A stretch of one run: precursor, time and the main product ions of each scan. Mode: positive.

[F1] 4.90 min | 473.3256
1. 473.3265:100
2. 471.3145:42
3. 407.1211:32
4. 385.3309:34
5. 373.1194:28
6. 357.9196:29
7. 333.8900:27
8. 323.1481:29
9. 318.8941:29
10. 317.9920:27
11. 314.9720:30
12. 294.9156:29
13. 279.8922:30
14. 243.1353:29
15. 237.0573:30
16. 236.9532:31
17. 215.1843:29
18. 182.0871:30
19. 181.1671:35
20. 173.1022:28
21. 147.1152:59
22. 145.1041:29

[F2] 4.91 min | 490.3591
1. 490.3535:26
2. 488.3369:13
3. 472.3447:19
4. 432.1088:11
5. 431.3329:23
6. 430.3339:100
7. 413.3419:14
8. 412.3258:32
9. 398.8632:18
10. 386.1909:13
11. 383.2990:41
12. 302.0356:10
13. 282.9537:11
14. 275.1743:11
15. 274.2238:27
16. 273.2231:36
17. 255.2144:18
18. 198.1251:11
19. 184.1014:10
20. 179.1423:10
21. 140.1133:13
22. 111.0801:11

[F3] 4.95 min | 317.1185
1. 314.9296:96
2. 296.9165:100
3. 292.9326:40
4. 281.9169:38
5. 273.9574:38
6. 268.9016:41
7. 267.9201:49
8. 261.9211:41
9. 249.9097:49
10. 248.9479:38
11. 233.8965:45
12. 231.9405:40
13. 227.8908:51
14. 226.1815:46
15. 223.8946:46
16. 205.8807:40
17. 200.0881:51
18. 162.9367:43
19. 153.1429:42
20. 148.0484:43
21. 134.9409:41
22. 124.0439:48

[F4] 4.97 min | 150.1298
1. 150.1285:35
2. 148.1153:10
3. 138.9520:7
4. 137.1142:7
5. 136.1074:20
6. 135.1059:100
7. 134.9462:6
8. 134.0979:60
9. 132.0864:7
10. 122.0977:6
11. 121.9274:5
12. 120.0825:30
13. 119.0764:5
14. 118.0644:6
15. 115.0520:6
16. 110.0943:6
17. 107.0710:5
18. 106.0640:7
19. 106.0026:5
20. 105.0703:5
21. 94.0648:5
22. 91.0607:7

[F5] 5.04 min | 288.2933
1. 269.0844:32
2. 248.9353:26
3. 230.9353:36
4. 221.9839:30
5. 219.0911:100
6. 215.9937:33
7. 201.9532:32
8. 200.9363:28
9. 196.8777:30
10. 192.9489:29
11. 192.0488:27
12. 177.8979:31
13. 173.1284:29
14. 160.9082:27
15. 144.0034:30
16. 140.9225:28
17. 133.1030:28
18. 114.9167:28
19. 109.1067:38
20. 106.0858:30
21. 105.0682:30
22. 98.9879:33

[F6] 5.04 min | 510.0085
1. 496.2897:74
2. 470.1740:75
3. 451.3062:88
4. 447.8629:81
5. 446.2176:79
6. 442.2160:76
7. 438.9785:76
8. 434.8436:93
9. 433.8315:79
10. 425.9420:93
11. 422.3281:100
12. 411.6633:85
13. 406.9164:72
14. 404.8555:84
15. 394.1631:78
16. 388.9184:74
17. 388.8937:97
18. 340.8939:99
19. 327.1386:100
20. 288.9406:82
21. 221.1900:72
22. 166.1328:94

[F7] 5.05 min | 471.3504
1. 440.2512:48
2. 426.8379:53
3. 413.2820:79
4. 399.8535:41
5. 395.1911:47
6. 394.8495:100
7. 377.3214:64
8. 372.8926:43
9. 359.8348:50
10. 354.3217:46
11. 351.8722:43
12. 330.9037:56
13. 328.4069:60
14. 320.1143:50
15. 313.0078:43
16. 307.8707:43
17. 262.0725:49
18. 239.0409:42
19. 191.1947:63
20. 145.1041:49
21. 133.1030:50
22. 93.0734:53

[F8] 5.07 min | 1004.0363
1. 944.9993:19
2. 944.0192:100
3. 943.2610:16
4. 920.5878:19
5. 905.5778:19
6. 883.5956:22
7. 883.2703:21
8. 874.2792:17
9. 862.6725:22
10. 856.2779:17
11. 849.1646:27
12. 844.4909:24
13. 842.6066:19
14. 826.7090:29
15. 825.6621:24
16. 822.6626:16
17. 794.8236:17
18. 491.3100:25
19. 429.2508:16
20. 338.1876:20
21. 189.1364:17
22. 116.0725:25

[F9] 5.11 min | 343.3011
1. 333.8790:23
2. 304.9236:21
3. 290.9400:25
4. 290.8967:23
5. 267.9657:24
6. 263.1335:21
7. 254.8704:32
8. 252.9391:23
9. 250.8985:26
10. 249.1520:26
11. 248.8819:21
12. 241.2385:22
13. 240.2320:100
14. 236.9103:25
15. 230.9141:28
16. 208.9648:21
17. 183.1737:45
18. 182.0790:30
19. 179.9023:22
20. 153.9221:22
21. 140.9154:23
22. 121.1003:23

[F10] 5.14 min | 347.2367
1. 287.2142:58
2. 284.2306:39
3. 274.8971:37
4. 262.9334:37
5. 261.0843:43
6. 240.9710:37
7. 221.0946:100
8. 219.0875:42
9. 218.0809:78
10. 209.1403:41
11. 208.0797:39
12. 204.9765:38
13. 198.1195:48
14. 188.0350:38
15. 175.0874:64
16. 172.0726:37
17. 161.0724:65
18. 150.0530:38
19. 149.0738:62
20. 146.0622:74
21. 136.0670:38
22. 130.0668:41

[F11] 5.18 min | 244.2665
1. 239.9341:100
2. 232.9358:54
3. 230.9385:67
4. 213.8871:56
5. 212.9219:46
6. 206.9787:66
7. 203.9179:51
8. 194.9528:60
9. 191.9385:59
10. 185.9070:41
11. 183.9502:51
12. 180.9395:41
13. 176.9859:46
14. 171.9833:68
15. 165.9430:82
16. 152.9656:57
17. 144.9483:56
18. 144.9267:57
19. 134.9467:70
20. 121.1069:44
21. 101.9510:48
22. 95.0809:59

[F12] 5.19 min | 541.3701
1. 526.4713:46
2. 498.5890:60
3. 483.3417:67
4. 471.2103:42
5. 451.4876:40
6. 447.8755:39
7. 442.4947:44
8. 433.4627:41
9. 424.4772:43
10. 406.8361:47
11. 397.4772:57
12. 367.8459:38
13. 361.3692:47
14. 359.6574:42
15. 338.8357:50
16. 325.2013:57
17. 323.1975:100
18. 220.1818:73
19. 219.1763:96
20. 198.1146:50
21. 187.0048:40
22. 166.0867:42

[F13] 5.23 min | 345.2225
1. 300.9274:47
2. 297.9109:50
3. 286.2078:58
4. 285.2034:58
5. 284.2072:100
6. 282.1909:77
7. 272.8874:60
8. 272.0075:48
9. 261.8792:48
10. 252.8631:48
11. 250.9238:53
12. 241.9885:50
13. 231.8980:57
14. 222.9219:52
15. 220.0814:47
16. 216.0707:70
17. 200.9504:48
18. 163.0917:50
19. 148.9944:49
20. 147.0551:71
21. 146.0622:74
22. 144.0853:54

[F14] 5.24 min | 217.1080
1. 215.1259:44
2. 215.0792:49
3. 214.9624:42
4. 212.9177:36
5. 201.9419:44
6. 200.9522:49
7. 199.9980:38
8. 192.9876:37
9. 188.0186:43
10. 183.9691:53
11. 182.9044:38
12. 181.9834:37
13. 174.9791:32
14. 173.9359:36
15. 161.9601:100
16. 161.1027:38
17. 158.9326:39
18. 152.9607:50
19. 150.1310:54
20. 135.1197:53
21. 108.0222:35
22. 101.9582:39

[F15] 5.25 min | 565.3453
1. 526.2886:21
2. 523.3206:26
3. 521.3375:23
4. 510.2369:19
5. 490.2960:20
6. 460.0492:19
7. 452.1692:22
8. 422.6952:23
9. 408.8979:20
10. 375.8538:22
11. 370.8849:21
12. 330.8241:27
13. 291.1728:100
14. 275.1784:19
15. 275.1735:27
16. 274.1716:36
17. 273.1645:63
18. 247.1769:24
19. 245.1722:34
20. 202.1597:22
21. 150.0920:19
22. 125.0835:20

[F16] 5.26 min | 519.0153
1. 517.3555:53
2. 508.5031:50
3. 507.4965:100
4. 501.0895:50
5. 498.6956:55
6. 498.4823:59
7. 495.2661:50
8. 490.8249:52
9. 486.3423:57
10. 460.3609:53
11. 459.4134:53
12. 457.1852:55
13. 454.8297:63
14. 450.4738:49
15. 424.4852:64
16. 400.3710:61
17. 343.2681:58
18. 339.1911:54
19. 328.9156:68
20. 237.1554:55
21. 205.0221:59
22. 193.1674:62

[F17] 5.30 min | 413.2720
1. 413.2701:100
2. 374.1234:16
3. 372.8796:21
4. 370.8877:43
5. 368.8926:27
6. 359.8914:20
7. 358.2154:21
8. 357.8781:19
9. 350.8500:18
10. 350.2128:20
11. 336.8549:21
12. 332.8661:30
13. 328.8867:22
14. 312.0543:17
15. 310.9222:38
16. 303.0880:17
17. 302.0183:19
18. 301.1480:18
19. 300.9125:18
20. 239.0471:17
21. 209.1547:16
22. 128.9886:18

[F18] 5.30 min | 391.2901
1. 355.2652:23
2. 337.2577:29
3. 328.2727:23
4. 327.2728:43
5. 309.2612:72
6. 308.9145:23
7. 269.1967:21
8. 261.1856:32
9. 253.1930:52
10. 231.1783:25
11. 225.1677:30
12. 215.1822:100
13. 213.1671:41
14. 201.1695:32
15. 199.1501:36
16. 183.1144:33
17. 161.1320:35
18. 159.1208:29
19. 149.1339:37
20. 147.1205:31
21. 121.1042:30
22. 109.1014:38

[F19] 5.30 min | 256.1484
1. 240.9339:52
2. 234.9414:99
3. 233.1351:83
4. 230.9413:47
5. 224.1282:83
6. 215.1191:100
7. 213.9260:53
8. 206.1160:86
9. 205.1120:83
10. 200.9418:52
11. 199.1433:47
12. 198.9194:73
13. 197.1091:48
14. 196.1161:71
15. 187.1076:61
16. 178.8947:46
17. 175.1532:46
18. 174.1380:46
19. 174.1170:46
20. 159.1258:46
21. 155.0402:46
22. 119.0807:47

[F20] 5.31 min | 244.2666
1. 239.9370:62
2. 230.9294:100
3. 220.9177:54
4. 212.9191:54
5. 200.0571:51
6. 194.9139:61
7. 190.9582:61
8. 188.9202:63
9. 186.8987:70
10. 185.9015:44
11. 183.0659:51
12. 180.9368:49
13. 176.8999:100
14. 173.9595:48
15. 164.9243:75
16. 158.0406:54
17. 156.0554:44
18. 133.1030:45
19. 111.9860:50
20. 105.0703:50
21. 101.9501:46
22. 99.9844:45

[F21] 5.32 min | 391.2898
1. 355.2653:56
2. 340.8866:38
3. 338.2588:47
4. 327.2727:55
5. 309.2638:41
6. 289.8615:38
7. 254.8831:40
8. 215.1824:100
9. 213.1659:62
10. 205.8693:36
11. 205.0933:38
12. 189.1677:52
13. 175.1497:36
14. 161.1376:56
15. 159.1158:54
16. 157.1013:39
17. 147.1175:75
18. 146.1055:46
19. 135.1194:57
20. 134.9485:36
21. 121.1022:37
22. 109.1045:43

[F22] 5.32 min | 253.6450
1. 243.1602:55
2. 238.9429:50
3. 234.9447:66
4. 233.1240:100
5. 224.1327:59
6. 216.9202:47
7. 204.9337:48
8. 196.1146:50
9. 186.9279:60
10. 185.9531:57
11. 184.7961:53
12. 183.0992:72
13. 178.9399:46
14. 177.0918:59
15. 165.9405:49
16. 155.9236:49
17. 146.0670:48
18. 145.0681:46
19. 139.0130:51
20. 132.0604:69
21. 123.0154:54
22. 121.0981:49

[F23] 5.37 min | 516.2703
1. 494.2523:13
2. 467.2752:20
3. 466.2664:26
4. 465.2578:100
5. 450.8413:15
6. 450.2632:23
7. 449.2634:41
8. 447.2457:45
9. 432.2505:18
10. 431.2503:84
11. 430.2379:32
12. 429.2364:46
13. 427.4796:13
14. 414.2438:18
15. 407.8402:15
16. 395.2346:35
17. 373.8232:18
18. 361.7892:14
19. 337.2586:13
20. 323.0944:15
21. 292.9054:17
22. 263.9283:16

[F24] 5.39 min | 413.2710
1. 413.2712:100
2. 376.8422:18
3. 370.8805:39
4. 368.8869:29
5. 361.0893:18
6. 353.1314:20
7. 352.8798:31
8. 350.8733:41
9. 347.8890:17
10. 332.8635:20
11. 325.4023:17
12. 316.8611:22
13. 310.9186:29
14. 301.8765:20
15. 294.1260:22
16. 291.9048:21
17. 267.1291:18
18. 254.0450:17
19. 244.9292:24
20. 221.9869:22
21. 165.0904:17
22. 147.1200:25

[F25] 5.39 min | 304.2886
1. 290.9026:53
2. 263.9154:85
3. 260.9171:55
4. 258.9182:82
5. 256.2724:79
6. 244.9322:50
7. 234.9294:57
8. 233.9056:52
9. 221.9572:49
10. 216.2043:67
11. 212.9277:48
12. 199.1124:65
13. 190.1120:55
14. 185.9015:100
15. 164.9728:47
16. 161.1305:48
17. 147.1152:53
18. 129.0271:50
19. 122.0821:49
20. 105.0703:84
21. 103.9695:50
22. 91.0508:47

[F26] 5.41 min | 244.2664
1. 244.2684:52
2. 240.0759:27
3. 239.9363:48
4. 233.9422:28
5. 232.9357:29
6. 230.9353:33
7. 226.2518:100
8. 222.9457:46
9. 218.9373:29
10. 212.9214:28
11. 209.0626:33
12. 203.9143:44
13. 200.9166:31
14. 191.9412:37
15. 179.0784:31
16. 178.9133:29
17. 178.0811:37
18. 177.8979:33
19. 173.0001:34
20. 142.9783:31
21. 141.9734:25
22. 122.1098:30

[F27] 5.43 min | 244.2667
1. 244.2649:100
2. 240.9370:36
3. 239.9377:75
4. 239.0379:41
5. 226.2501:66
6. 202.9698:40
7. 200.9420:40
8. 199.0310:40
9. 194.9084:41
10. 183.9367:36
11. 180.0545:40
12. 177.9138:35
13. 176.9833:37
14. 173.9280:36
15. 173.0943:36
16. 171.9703:36
17. 146.9125:35
18. 131.0195:34
19. 124.9878:58
20. 116.9339:38
21. 110.9836:49
22. 98.0181:40

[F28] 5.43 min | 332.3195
1. 332.3210:63
2. 315.3134:7
3. 314.3054:8
4. 291.9038:5
5. 288.2900:5
6. 271.2840:34
7. 270.2828:100
8. 269.8913:6
9. 268.9048:6
10. 250.8828:6
11. 242.9133:6
12. 226.2542:9
13. 221.9305:6
14. 220.8852:5
15. 218.1606:5
16. 218.0254:7
17. 205.1019:6
18. 183.1063:6
19. 150.1165:8
20. 132.1036:10
21. 102.0922:26
22. 97.9924:6

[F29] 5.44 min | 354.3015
1. 329.8945:58
2. 295.2090:52
3. 291.9048:60
4. 289.8717:71
5. 286.8605:64
6. 261.1856:58
7. 260.9396:60
8. 230.9363:61
9. 225.8943:78
10. 225.1381:60
11. 224.9202:64
12. 194.1201:78
13. 187.1655:55
14. 173.1310:52
15. 161.1305:100
16. 159.1183:99
17. 157.0514:67
18. 145.1017:62
19. 135.1170:73
20. 131.0856:52
21. 107.0846:56
22. 93.0726:57

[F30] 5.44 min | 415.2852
1. 415.2844:15
2. 375.1943:12
3. 371.9017:13
4. 357.8706:13
5. 329.8872:14
6. 329.4067:13
7. 320.9053:15
8. 315.8627:15
9. 287.9975:13
10. 263.8895:12
11. 262.9496:13
12. 260.8593:12
13. 191.1370:12
14. 147.1176:14
15. 135.0819:17
16. 120.0876:22
17. 119.0859:100
18. 115.0520:11
19. 109.1067:16
20. 107.0851:18
21. 104.0629:12
22. 95.0870:13

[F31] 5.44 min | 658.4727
1. 619.3954:9
2. 545.7877:7
3. 526.7864:7
4. 525.7637:7
5. 501.2589:7
6. 499.8251:7
7. 462.7253:7
8. 456.8150:6
9. 456.7767:7
10. 437.2017:18
11. 390.8590:6
12. 356.1672:6
13. 353.1613:7
14. 332.8943:7
15. 317.1799:6
16. 308.1152:6
17. 245.2718:29
18. 244.2660:100
19. 226.2503:7
20. 209.1058:8
21. 159.0781:6
22. 129.1039:8

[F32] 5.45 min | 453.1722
1. 430.7860:63
2. 416.8643:69
3. 415.2827:98
4. 404.8715:53
5. 397.2846:55
6. 385.8468:52
7. 381.2748:59
8. 379.0979:54
9. 371.9861:57
10. 370.8816:100
11. 336.8786:60
12. 336.3345:67
13. 335.1749:55
14. 329.8981:51
15. 319.1180:52
16. 295.1885:62
17. 273.1740:63
18. 211.0645:59
19. 203.1768:70
20. 197.9039:50
21. 177.1289:61
22. 109.0672:49

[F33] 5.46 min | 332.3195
1. 332.3185:36
2. 308.9157:27
3. 306.9112:13
4. 271.2848:26
5. 270.9199:20
6. 270.2828:100
7. 268.9113:14
8. 263.8979:30
9. 258.8894:15
10. 231.0744:13
11. 230.9383:16
12. 224.9082:14
13. 220.9088:14
14. 214.9158:14
15. 210.1229:12
16. 175.1506:12
17. 175.0795:12
18. 164.1074:13
19. 151.1055:12
20. 134.9393:13
21. 102.0943:14
22. 101.9501:13

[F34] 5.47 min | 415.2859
1. 397.2987:18
2. 392.8657:21
3. 358.1907:23
4. 348.8771:19
5. 329.9125:24
6. 328.2338:20
7. 328.0067:21
8. 324.9214:21
9. 316.8574:37
10. 311.8399:18
11. 303.1399:19
12. 302.8940:17
13. 228.1552:19
14. 213.1688:19
15. 186.0508:18
16. 147.1164:36
17. 135.1197:21
18. 135.0834:22
19. 133.0663:19
20. 123.1236:17
21. 119.0872:100
22. 107.0883:32

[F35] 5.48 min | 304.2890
1. 304.2861:7
2. 286.2751:5
3. 257.2692:16
4. 256.2667:100
5. 118.0871:13

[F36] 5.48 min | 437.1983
1. 437.1969:100
2. 419.8563:8
3. 396.8664:8
4. 390.8530:8
5. 385.8741:8
6. 382.9983:8
7. 366.8833:9
8. 361.8157:9
9. 358.8728:10
10. 353.8311:9
11. 318.9048:8
12. 315.3289:12
13. 303.1183:24
14. 301.0886:8
15. 291.1335:10
16. 285.8670:9
17. 284.8685:14
18. 240.2332:8
19. 171.0606:10
20. 161.1355:8
21. 151.0811:8
22. 107.0934:10

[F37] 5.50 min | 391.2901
1. 356.2744:16
2. 355.2663:46
3. 319.2447:19
4. 310.2654:21
5. 309.2619:100
6. 241.2013:19
7. 227.1812:19
8. 227.1468:26
9. 215.1810:41
10. 213.1665:30
11. 201.1664:39
12. 199.1501:43
13. 161.1351:20
14. 159.1197:21
15. 149.1347:28
16. 147.1183:23
17. 145.1023:87
18. 135.1179:16
19. 131.0863:38
20. 123.1188:19
21. 121.1035:16
22. 109.1028:21

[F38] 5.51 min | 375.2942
1. 356.8774:72
2. 354.8864:65
3. 346.8689:83
4. 309.2609:73
5. 276.8897:85
6. 261.1197:66
7. 243.1757:71
8. 239.1887:75
9. 228.1913:65
10. 221.1604:62
11. 201.1679:79
12. 189.1706:60
13. 175.1484:100
14. 159.1181:88
15. 158.1057:65
16. 149.1347:90
17. 145.1003:77
18. 135.1405:62
19. 133.1040:82
20. 109.0995:90
21. 107.0872:85
22. 95.0894:94

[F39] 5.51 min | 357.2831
1. 347.1729:68
2. 321.8686:57
3. 320.8732:55
4. 307.9056:51
5. 305.2051:51
6. 305.0522:55
7. 278.9275:53
8. 251.0951:62
9. 250.9206:50
10. 249.1803:54
11. 242.8995:59
12. 223.1478:50
13. 199.1500:56
14. 194.1062:50
15. 189.1337:62
16. 176.1608:49
17. 174.1459:49
18. 171.1179:49
19. 145.1042:100
20. 119.0873:53
21. 109.1026:49
22. 100.9959:65

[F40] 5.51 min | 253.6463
1. 233.1331:47
2. 231.0956:20
3. 224.1295:100
4. 215.1234:55
5. 215.0706:22
6. 206.1170:81
7. 197.1024:35
8. 194.0976:20
9. 193.1254:35
10. 185.0945:21
11. 184.1158:35
12. 178.0837:21
13. 177.0844:22
14. 176.0841:21
15. 175.1125:22
16. 175.0742:24
17. 174.9162:22
18. 157.0193:34
19. 151.0542:20
20. 148.0678:20
21. 120.0339:20
22. 107.0836:46

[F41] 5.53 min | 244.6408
1. 234.9417:53
2. 233.1343:59
3. 231.9367:52
4. 231.0714:51
5. 230.9444:57
6. 224.1270:100
7. 223.1091:55
8. 215.1199:52
9. 210.9401:51
10. 208.9504:53
11. 206.1209:66
12. 203.9122:54
13. 198.9159:64
14. 181.1778:52
15. 174.0829:52
16. 167.0679:55
17. 146.0718:54
18. 140.9910:62
19. 136.0373:63
20. 105.0682:51
21. 102.0929:58
22. 95.0867:57

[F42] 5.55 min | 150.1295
1. 150.1304:4
2. 136.1082:14
3. 135.1056:100
4. 134.9670:4
5. 134.0981:66
6. 133.0916:4
7. 123.0993:4
8. 122.1004:4
9. 121.0828:5
10. 120.0818:20
11. 118.0665:7
12. 117.9303:5
13. 117.0588:8
14. 107.1017:4
15. 107.0763:10
16. 100.9539:4
17. 94.0659:5

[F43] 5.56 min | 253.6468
1. 239.9372:51
2. 236.9532:78
3. 234.9484:100
4. 233.1362:48
5. 232.9387:62
6. 231.9435:52
7. 224.1299:97
8. 221.9365:54
9. 215.1230:47
10. 206.1121:49
11. 203.9179:57
12. 195.9127:50
13. 178.0705:50
14. 167.9178:51
15. 164.0819:96
16. 151.0640:46
17. 150.0676:53
18. 131.0400:46
19. 112.9974:48
20. 112.9862:45
21. 105.0723:46
22. 98.9810:50

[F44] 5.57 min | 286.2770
1. 277.8980:82
2. 269.2704:66
3. 268.3047:51
4. 268.2671:76
5. 262.9431:56
6. 261.9161:54
7. 244.9292:53
8. 235.0759:56
9. 228.9345:54
10. 218.9167:58
11. 216.9209:86
12. 215.1142:59
13. 213.8987:59
14. 200.9096:52
15. 198.9131:73
16. 189.9420:51
17. 161.0673:50
18. 154.0851:62
19. 141.0690:94
20. 107.0852:56
21. 106.0855:100
22. 100.0751:56

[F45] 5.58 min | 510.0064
1. 507.3046:49
2. 489.2917:46
3. 458.7951:54
4. 457.3554:55
5. 453.2405:44
6. 453.0371:54
7. 451.2428:69
8. 445.2176:48
9. 430.8438:46
10. 429.8447:46
11. 412.8837:46
12. 406.8762:48
13. 405.1678:46
14. 404.8434:45
15. 391.8866:55
16. 390.8983:45
17. 388.8928:100
18. 386.8365:54
19. 377.2827:44
20. 360.9872:63
21. 356.8661:46
22. 229.0399:52

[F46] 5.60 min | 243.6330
1. 232.1254:50
2. 226.2643:28
3. 223.1204:100
4. 222.1114:29
5. 214.1142:28
6. 214.0006:29
7. 210.1277:32
8. 207.1076:39
9. 201.1256:26
10. 197.0529:41
11. 195.1140:54
12. 195.0028:26
13. 194.9151:27
14. 189.1008:28
15. 186.9042:54
16. 183.1138:26
17. 180.2148:26
18. 179.0970:30
19. 170.0781:29
20. 158.0782:28
21. 151.9335:30
22. 126.0536:30

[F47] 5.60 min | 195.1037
1. 176.9806:43
2. 174.9784:43
3. 165.9789:23
4. 164.9217:32
5. 156.9666:24
6. 152.9516:27
7. 151.0517:22
8. 149.0624:76
9. 140.9663:37
10. 140.8871:18
11. 138.9520:18
12. 134.9450:35
13. 132.9309:28
14. 128.9977:35
15. 125.9352:34
16. 122.0307:20
17. 121.0286:100
18. 120.9405:31
19. 116.9296:35
20. 111.0822:24
21. 110.0317:28
22. 95.0493:57

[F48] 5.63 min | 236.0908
1. 223.1194:21
2. 181.0697:26
3. 179.0092:13
4. 169.0515:13
5. 160.0435:18
6. 156.0467:14
7. 154.0555:26
8. 149.0381:13
9. 145.0825:13
10. 140.9881:15
11. 136.9904:15
12. 136.0847:18
13. 135.0814:100
14. 133.0433:14
15. 131.0879:20
16. 124.0351:14
17. 114.0339:20
18. 110.9765:41
19. 107.0869:91
20. 105.0724:40
21. 100.9879:23
22. 98.9779:33

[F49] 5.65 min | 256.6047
1. 214.9202:16
2. 209.0560:27
3. 191.0384:17
4. 185.0128:27
5. 178.0595:22
6. 169.0520:25
7. 167.0004:15
8. 158.9987:17
9. 158.9777:17
10. 156.0460:22
11. 149.0372:14
12. 147.0410:24
13. 140.9868:15
14. 136.9913:16
15. 136.0856:30
16. 135.0810:70
17. 133.0660:16
18. 128.9856:18
19. 119.0868:43
20. 110.9760:47
21. 107.0860:100
22. 98.9754:24

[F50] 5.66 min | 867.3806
1. 455.1728:13
2. 454.1785:30
3. 453.1727:100

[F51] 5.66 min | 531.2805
1. 512.2191:11
2. 437.2010:14
3. 419.1022:8
4. 391.6581:6
5. 381.0106:8
6. 353.0678:7
7. 345.9244:7
8. 335.0474:7
9. 300.1262:9
10. 263.1324:9
11. 207.1019:11
12. 192.1095:7
13. 175.0522:7
14. 153.0027:7
15. 137.0606:8
16. 135.0831:9
17. 134.0653:7
18. 134.0046:8
19. 133.0647:15
20. 120.0885:16
21. 119.0870:100
22. 104.0670:7

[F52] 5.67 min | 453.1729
1. 453.1786:100
2. 439.8045:53
3. 426.9243:42
4. 413.2692:43
5. 366.8719:40
6. 366.8338:40
7. 364.3755:46
8. 348.8659:40
9. 339.8585:45
10. 333.2357:40
11. 318.8817:45
12. 298.2842:46
13. 285.9073:44
14. 276.1094:48
15. 267.0543:46
16. 208.9706:45
17. 205.0791:44
18. 184.0420:45
19. 179.0270:42
20. 151.1129:44
21. 135.0850:45
22. 129.0542:50

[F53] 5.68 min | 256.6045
1. 245.0476:43
2. 236.9490:40
3. 234.9437:63
4. 231.0049:50
5. 227.0623:35
6. 222.9457:32
7. 216.9323:57
8. 214.0589:45
9. 205.2444:36
10. 201.9758:33
11. 193.0651:45
12. 187.0919:34
13. 185.0159:58
14. 178.0572:33
15. 152.9877:41
16. 147.0356:33
17. 140.0332:37
18. 135.0820:81
19. 110.9752:43
20. 108.0905:32
21. 107.0861:100
22. 98.9763:49

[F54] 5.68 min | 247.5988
1. 233.0500:20
2. 212.9258:15
3. 207.0847:17
4. 185.0261:16
5. 160.0490:15
6. 159.0029:21
7. 154.0777:15
8. 147.0436:16
9. 142.0185:15
10. 140.0518:16
11. 136.0867:15
12. 135.0821:100
13. 133.0388:15
14. 125.0501:14
15. 124.9923:21
16. 119.0852:20
17. 112.9907:14
18. 110.9750:50
19. 108.0909:31
20. 107.0872:49
21. 98.9744:22
22. 91.0607:15

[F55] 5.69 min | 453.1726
1. 453.1681:68
2. 435.1839:42
3. 413.8629:50
4. 382.8776:55
5. 374.8898:46
6. 362.1300:46
7. 358.8238:50
8. 354.8826:51
9. 334.8678:100
10. 321.8436:81
11. 320.8874:51
12. 319.0967:50
13. 306.1237:50
14. 305.2017:54
15. 283.1580:60
16. 240.0636:50
17. 229.9896:47
18. 207.0732:41
19. 201.1677:63
20. 183.1202:42
21. 163.0739:42
22. 135.0780:41

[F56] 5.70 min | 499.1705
1. 471.1713:35
2. 454.1731:34
3. 453.1681:37
4. 440.1802:32
5. 438.2067:64
6. 437.1978:67
7. 416.8521:35
8. 408.2985:32
9. 395.8442:39
10. 373.9001:36
11. 368.2684:33
12. 359.8084:34
13. 342.8442:31
14. 277.0746:69
15. 268.0439:32
16. 264.0674:39
17. 260.0627:35
18. 259.0637:48
19. 233.0502:33
20. 143.0030:57
21. 139.0060:33
22. 124.9907:100

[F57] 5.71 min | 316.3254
1. 316.3256:98
2. 298.3129:12
3. 292.9224:4
4. 272.3018:5
5. 238.8994:5
6. 216.9747:5
7. 214.9187:5
8. 180.9475:5
9. 107.0918:5
10. 106.0870:100
11. 102.0928:11
12. 88.0736:7

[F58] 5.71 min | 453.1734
1. 453.1765:100
2. 412.8594:46
3. 385.9093:47
4. 384.8584:54
5. 383.4658:50
6. 368.8835:54
7. 366.8757:52
8. 358.9746:56
9. 357.1556:59
10. 352.9482:61
11. 304.9097:53
12. 303.1729:47
13. 283.1479:57
14. 272.9800:50
15. 246.8891:46
16. 233.1301:46
17. 185.1263:52
18. 185.0207:50
19. 179.0411:56
20. 149.0940:45
21. 109.1019:67
22. 107.0831:47

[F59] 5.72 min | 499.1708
1. 450.8371:57
2. 437.1909:52
3. 423.2027:43
4. 387.8627:43
5. 376.8846:45
6. 375.8808:49
7. 366.1091:41
8. 345.9947:57
9. 319.0853:54
10. 305.2086:44
11. 302.1463:49
12. 280.2152:43
13. 277.0786:100
14. 247.1393:46
15. 244.1045:46
16. 230.8869:45
17. 189.0789:49
18. 175.0505:48
19. 155.0005:46
20. 142.9997:42
21. 119.0869:52
22. 117.0717:46

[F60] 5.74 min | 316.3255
1. 316.3257:66
2. 298.3171:8
3. 260.9429:4
4. 239.9279:4
5. 233.9178:5
6. 228.8893:6
7. 214.9333:4
8. 176.9383:4
9. 174.9926:5
10. 152.9533:4
11. 134.9393:5
12. 124.9967:5
13. 106.0877:100
14. 104.0690:4
15. 88.0736:7
